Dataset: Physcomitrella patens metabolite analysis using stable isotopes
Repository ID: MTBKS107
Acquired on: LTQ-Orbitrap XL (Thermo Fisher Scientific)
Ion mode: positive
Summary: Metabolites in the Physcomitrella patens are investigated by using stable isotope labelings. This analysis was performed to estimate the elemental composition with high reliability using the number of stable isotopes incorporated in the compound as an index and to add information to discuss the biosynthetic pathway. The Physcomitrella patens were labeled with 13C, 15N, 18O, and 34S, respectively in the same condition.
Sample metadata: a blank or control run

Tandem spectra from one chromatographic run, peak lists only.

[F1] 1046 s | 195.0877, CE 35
mass/charge | RelativeIntensity (%)
----- | -----
138.0853 | 33.8
139.0851 | 95.6
152.1502 | 3.5
154.9669 | 100.0
159.8586 | 3.6
173.0055 | 3.9
178.0294 | 7.1
179.0978 | 5.4

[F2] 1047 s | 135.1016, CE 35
mass/charge | RelativeIntensity (%)
----- | -----
73.0473 | 55.3
89.1138 | 100.0
93.1282 | 3.5
107.0999 | 16.2

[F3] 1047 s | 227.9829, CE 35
mass/charge | RelativeIntensity (%)
----- | -----
186.9726 | 100.0

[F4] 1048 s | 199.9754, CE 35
mass/charge | RelativeIntensity (%)
----- | -----
74.0664 | 6.7
158.9926 | 100.0
176.9157 | 3.2

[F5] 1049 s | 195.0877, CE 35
mass/charge | RelativeIntensity (%)
----- | -----
138.0601 | 32.9
139.0879 | 100.0
151.1618 | 3.0
152.1453 | 3.8
154.9513 | 81.7
172.9270 | 4.1
178.1274 | 9.7
179.0712 | 3.5

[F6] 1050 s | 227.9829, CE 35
mass/charge | RelativeIntensity (%)
----- | -----
187.0418 | 100.0

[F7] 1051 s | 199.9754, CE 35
mass/charge | RelativeIntensity (%)
----- | -----
74.0816 | 5.9
159.0411 | 100.0

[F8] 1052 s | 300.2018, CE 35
mass/charge | RelativeIntensity (%)
----- | -----
258.9117 | 7.7
282.0959 | 3.0
283.1862 | 100.0

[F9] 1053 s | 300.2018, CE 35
mass/charge | RelativeIntensity (%)
----- | -----
257.8684 | 5.0
258.9230 | 8.4
283.1534 | 100.0
284.1501 | 7.0

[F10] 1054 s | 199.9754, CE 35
mass/charge | RelativeIntensity (%)
----- | -----
74.1634 | 7.2
158.9796 | 100.0
176.9310 | 3.1

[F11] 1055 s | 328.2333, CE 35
mass/charge | RelativeIntensity (%)
----- | -----
283.1935 | 100.0
286.9016 | 5.5
310.1899 | 6.2

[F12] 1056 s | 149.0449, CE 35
mass/charge | RelativeIntensity (%)
----- | -----
121.1227 | 4.3
133.0244 | 100.0

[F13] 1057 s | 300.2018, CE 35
mass/charge | RelativeIntensity (%)
----- | -----
255.1584 | 4.8
258.9084 | 17.8
282.0899 | 9.1
283.1909 | 100.0
284.1095 | 3.8

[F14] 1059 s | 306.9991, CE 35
mass/charge | RelativeIntensity (%)
----- | -----
265.8762 | 100.0

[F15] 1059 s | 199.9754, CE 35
mass/charge | RelativeIntensity (%)
----- | -----
74.1674 | 5.4
158.9737 | 100.0
176.8657 | 3.9

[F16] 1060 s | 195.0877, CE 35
mass/charge | RelativeIntensity (%)
----- | -----
139.1434 | 94.0
152.0842 | 4.1
154.9201 | 100.0
178.1366 | 9.8
179.1281 | 4.2

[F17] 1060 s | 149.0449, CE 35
mass/charge | RelativeIntensity (%)
----- | -----
121.1423 | 4.7
133.0155 | 100.0

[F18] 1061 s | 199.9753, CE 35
mass/charge | RelativeIntensity (%)
----- | -----
74.1135 | 6.3
158.9548 | 100.0

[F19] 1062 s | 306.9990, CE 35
mass/charge | RelativeIntensity (%)
----- | -----
265.8627 | 100.0

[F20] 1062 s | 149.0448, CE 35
mass/charge | RelativeIntensity (%)
----- | -----
121.0649 | 5.2
133.1034 | 100.0

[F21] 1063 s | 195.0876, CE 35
mass/charge | RelativeIntensity (%)
----- | -----
138.1134 | 33.4
139.0431 | 100.0
151.1921 | 3.7
155.0838 | 86.6
178.0870 | 11.7
179.1621 | 4.0

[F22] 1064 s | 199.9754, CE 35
mass/charge | RelativeIntensity (%)
----- | -----
74.1380 | 5.9
158.9233 | 100.0
176.8071 | 3.3

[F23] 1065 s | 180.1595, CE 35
mass/charge | RelativeIntensity (%)
----- | -----
88.0689 | 19.9
110.0855 | 15.2
112.1011 | 78.1
113.9476 | 11.0
132.0105 | 5.0
133.0408 | 4.8
134.1666 | 7.0
139.0480 | 100.0
150.0217 | 9.5
152.1015 | 92.7
157.1044 | 8.3
158.9594 | 15.4
160.1491 | 7.1
163.0997 | 90.1
165.2133 | 12.2
168.8124 | 8.5
171.1164 | 5.0
173.1720 | 7.3

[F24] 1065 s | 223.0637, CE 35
mass/charge | RelativeIntensity (%)
----- | -----
205.1712 | 4.0
207.0413 | 100.0
208.0157 | 4.4
209.0450 | 10.4

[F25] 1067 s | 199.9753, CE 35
mass/charge | RelativeIntensity (%)
----- | -----
158.9404 | 100.0

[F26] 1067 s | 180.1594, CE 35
mass/charge | RelativeIntensity (%)
----- | -----
88.0308 | 18.5
110.0822 | 15.5
112.1430 | 43.7
116.0557 | 5.9
120.0739 | 11.9
122.0310 | 5.9
132.0920 | 3.8
135.0237 | 7.0
137.9909 | 48.7
139.0634 | 91.1
139.9147 | 4.1
142.0249 | 4.2
151.0154 | 5.7
157.0379 | 4.7
158.9823 | 47.8
159.8190 | 14.4
162.1569 | 100.0
166.1742 | 5.5

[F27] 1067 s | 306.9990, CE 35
mass/charge | RelativeIntensity (%)
----- | -----
265.9787 | 100.0
283.5563 | 8.3

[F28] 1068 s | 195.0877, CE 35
mass/charge | RelativeIntensity (%)
----- | -----
138.1235 | 29.7
139.0723 | 97.0
155.0362 | 100.0
178.1959 | 6.2
179.2153 | 3.4

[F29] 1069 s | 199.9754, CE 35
mass/charge | RelativeIntensity (%)
----- | -----
74.0604 | 6.7
158.9771 | 100.0
176.8193 | 3.3

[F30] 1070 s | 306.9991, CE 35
mass/charge | RelativeIntensity (%)
----- | -----
265.9174 | 100.0

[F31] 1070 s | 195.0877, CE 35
mass/charge | RelativeIntensity (%)
----- | -----
138.1323 | 35.7
139.0708 | 93.9
152.1331 | 4.1
154.9864 | 100.0
173.0038 | 4.8
178.1616 | 9.6
179.0854 | 7.0

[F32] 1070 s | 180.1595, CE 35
mass/charge | RelativeIntensity (%)
----- | -----
90.1078 | 15.1
112.0930 | 60.8
114.1268 | 3.3
132.1000 | 5.1
135.0248 | 7.0
136.0284 | 5.7
138.0845 | 29.1
139.0544 | 100.0
140.0117 | 4.2
142.1809 | 4.4
148.0779 | 4.5
157.1590 | 3.4
162.1817 | 42.1
163.1795 | 38.2
164.9916 | 5.6
166.0711 | 4.3
170.8092 | 8.7

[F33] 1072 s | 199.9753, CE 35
mass/charge | RelativeIntensity (%)
----- | -----
74.1072 | 5.3
158.9913 | 100.0

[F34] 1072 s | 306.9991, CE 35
mass/charge | RelativeIntensity (%)
----- | -----
265.8860 | 100.0

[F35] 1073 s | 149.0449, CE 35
mass/charge | RelativeIntensity (%)
----- | -----
121.0327 | 5.0
133.0213 | 100.0

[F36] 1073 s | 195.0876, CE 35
mass/charge | RelativeIntensity (%)
----- | -----
133.9942 | 3.2
138.1077 | 37.3
139.0444 | 88.7
152.1525 | 3.5
155.0519 | 100.0
178.1087 | 9.0
179.1797 | 3.1

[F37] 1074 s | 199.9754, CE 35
mass/charge | RelativeIntensity (%)
----- | -----
74.1090 | 6.9
158.9769 | 100.0
176.9381 | 3.5

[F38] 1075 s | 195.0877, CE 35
mass/charge | RelativeIntensity (%)
----- | -----
138.1198 | 39.6
155.0457 | 100.0
172.9141 | 3.3
178.0614 | 10.8
179.1428 | 7.1

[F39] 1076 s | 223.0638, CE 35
mass/charge | RelativeIntensity (%)
----- | -----
195.2033 | 3.9
205.1579 | 5.8
207.0900 | 100.0
207.9721 | 5.1
209.1140 | 11.6

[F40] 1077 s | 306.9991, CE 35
mass/charge | RelativeIntensity (%)
----- | -----
265.8940 | 100.0
283.7363 | 7.1

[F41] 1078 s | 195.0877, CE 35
mass/charge | RelativeIntensity (%)
----- | -----
138.0855 | 33.0
139.0965 | 84.6
152.1709 | 4.1
154.9674 | 100.0
178.0884 | 7.3
179.2013 | 3.1

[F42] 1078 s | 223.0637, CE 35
mass/charge | RelativeIntensity (%)
----- | -----
195.2143 | 3.3
205.1377 | 5.9
207.1274 | 100.0
208.0854 | 3.8
209.1245 | 12.4

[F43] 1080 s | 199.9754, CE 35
mass/charge | RelativeIntensity (%)
----- | -----
74.1598 | 6.1
158.9582 | 100.0

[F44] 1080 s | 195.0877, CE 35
mass/charge | RelativeIntensity (%)
----- | -----
139.1423 | 85.2
154.9519 | 100.0
173.0354 | 3.1
178.1263 | 12.2
179.0614 | 3.4

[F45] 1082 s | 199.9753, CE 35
mass/charge | RelativeIntensity (%)
----- | -----
74.0803 | 6.7
155.1756 | 3.7
158.1912 | 42.5
158.9724 | 100.0
159.9567 | 6.5

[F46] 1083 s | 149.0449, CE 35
mass/charge | RelativeIntensity (%)
----- | -----
121.0675 | 3.8
133.0375 | 100.0

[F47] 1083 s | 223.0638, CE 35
mass/charge | RelativeIntensity (%)
----- | -----
205.0486 | 4.5
207.0795 | 100.0
207.9446 | 3.7
209.0203 | 10.6

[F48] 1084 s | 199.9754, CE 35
mass/charge | RelativeIntensity (%)
----- | -----
74.0909 | 6.4
158.0181 | 31.0
158.9907 | 100.0
160.0161 | 7.2

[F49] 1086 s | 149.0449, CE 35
mass/charge | RelativeIntensity (%)
----- | -----
133.0413 | 100.0

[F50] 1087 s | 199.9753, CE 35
mass/charge | RelativeIntensity (%)
----- | -----
155.0647 | 3.9
158.0112 | 29.2
158.9898 | 100.0
159.9592 | 6.9

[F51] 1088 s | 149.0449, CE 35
mass/charge | RelativeIntensity (%)
----- | -----
121.0974 | 4.3
133.0668 | 100.0

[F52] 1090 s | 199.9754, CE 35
mass/charge | RelativeIntensity (%)
----- | -----
158.9865 | 100.0
176.7951 | 3.2

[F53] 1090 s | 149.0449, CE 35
mass/charge | RelativeIntensity (%)
----- | -----
121.1426 | 4.6
133.0624 | 100.0

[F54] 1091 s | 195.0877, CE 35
mass/charge | RelativeIntensity (%)
----- | -----
138.1022 | 39.1
139.1756 | 100.0
155.0217 | 89.6
172.8933 | 3.5
178.1748 | 9.2

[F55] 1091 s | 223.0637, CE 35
mass/charge | RelativeIntensity (%)
----- | -----
195.2008 | 4.0
205.1396 | 4.7
207.1383 | 100.0
208.0133 | 3.9
209.0661 | 9.7

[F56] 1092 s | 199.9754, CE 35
mass/charge | RelativeIntensity (%)
----- | -----
155.1093 | 3.2
158.1042 | 31.1
159.0036 | 100.0
159.9936 | 6.1

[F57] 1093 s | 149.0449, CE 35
mass/charge | RelativeIntensity (%)
----- | -----
121.1483 | 4.0
133.0531 | 100.0

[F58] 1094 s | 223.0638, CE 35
mass/charge | RelativeIntensity (%)
----- | -----
195.0649 | 4.0
205.1143 | 4.2
207.0430 | 100.0
207.9538 | 5.3
209.1120 | 11.4

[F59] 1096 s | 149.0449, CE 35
mass/charge | RelativeIntensity (%)
----- | -----
121.0829 | 3.3
133.0294 | 100.0

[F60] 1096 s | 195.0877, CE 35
mass/charge | RelativeIntensity (%)
----- | -----
138.1038 | 29.5
139.0536 | 94.1
154.9990 | 100.0
178.1340 | 8.3
179.1688 | 5.5
